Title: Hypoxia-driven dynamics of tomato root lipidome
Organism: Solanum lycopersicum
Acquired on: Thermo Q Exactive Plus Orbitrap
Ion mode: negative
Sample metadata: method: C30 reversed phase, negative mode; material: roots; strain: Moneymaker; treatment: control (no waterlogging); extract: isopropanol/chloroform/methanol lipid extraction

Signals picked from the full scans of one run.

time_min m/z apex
13.71 100.9322 5.1e6
13.71 258.9009 1.6e6
13.71 212.9104 1.2e6
13.77 759.5188 2.0e6
13.94 726.5087 1.6e6
13.99 802.5611 2.6e7
14.04 115.9194 3.4e6
14.09 823.5586 1.3e6
14.11 961.6112 1.6e6
14.11 786.5298 1.1e6
14.16 112.9842 1.6e7
14.23 828.5768 5.0e6
14.25 575.5389 1.4e7
14.25 643.5266 2.8e6
14.25 574.5328 9.2e5
14.25 851.5774 8.9e5
14.28 805.5719 2.1e6
14.28 689.5166 1.9e6
14.36 112.9843 2.1e7
14.36 115.9194 1.4e7
14.36 116.9272 8.1e6
14.36 144.9224 7.5e6
14.36 132.9223 4.8e6
14.36 100.9322 3.5e6
14.36 116.9196 1.6e6
14.36 721.5032 1.2e6
14.36 117.9274 1.0e6
14.36 117.9351 9.5e5
14.38 797.6051 1.1e6
14.62 714.5086 4.2e7
14.68 537.4316 2.7e6
14.72 740.5244 1.7e6
14.78 816.5767 7.9e6
14.84 115.9194 5.9e6
15.00 842.5923 2.2e6
15.05 709.5525 2.4e6
15.08 100.9322 3.6e6
15.18 112.9843 2.3e7
15.18 100.9322 4.8e6
15.18 258.9009 1.4e6
15.18 145.9226 1.2e6
15.21 735.5189 1.1e6
15.37 728.5242 1.2e7
15.56 799.5585 1.4e6
15.66 804.5768 3.0e6
15.80 521.4365 5.6e6
15.90 830.5922 1.4e6
16.04 100.9322 5.7e6
16.04 116.9196 2.6e6
16.04 212.9104 1.9e6
16.04 258.9008 1.8e6
16.04 113.9249 1.1e6
16.04 200.8582 1.0e6
16.06 144.9223 1.2e7
16.06 145.9225 1.5e6
16.09 118.9229 9.3e5
16.25 716.5241 9.8e5
16.30 830.5922 3.5e6
16.43 818.5923 1.7e6
16.49 113.9249 9.7e5
16.59 100.9322 6.4e6
16.59 134.8934 9.5e5
16.70 113.9249 1.1e6
16.89 742.5397 4.3e6
17.10 873.6339 2.0e6
17.10 919.6396 9.3e5
17.31 100.9322 5.6e6
17.42 113.9249 1.2e6
17.50 743.4833 1.1e6
17.53 118.9229 9.2e5
17.53 133.9224 9.0e5
17.71 118.9229 9.1e5
17.85 100.9322 5.9e6
17.87 118.9233 8.9e5
18.11 134.8934 1.4e6
18.14 116.9272 1.5e7
18.14 133.9224 9.6e5
18.17 258.9008 2.7e6
18.17 117.9350 1.9e6
18.17 200.8583 1.5e6
18.19 593.4941 6.6e6
18.19 134.8934 1.5e6
18.22 937.5339 1.8e6
18.27 158.9745 2.6e7
18.27 100.9322 6.4e6
18.27 159.9746 3.0e6
18.27 156.9800 1.3e6
18.27 113.9249 1.2e6
18.27 860.6472 9.2e5
18.54 113.9249 1.1e6
18.54 134.8934 1.0e6
18.56 657.5315 2.3e6
18.88 113.9249 1.1e6
18.91 118.9231 8.9e5
18.94 133.9224 9.9e5
19.10 113.9249 1.1e6
19.26 770.5708 2.8e6
19.44 100.9322 5.9e6
19.44 118.9229 9.3e5
19.71 113.9249 1.1e6
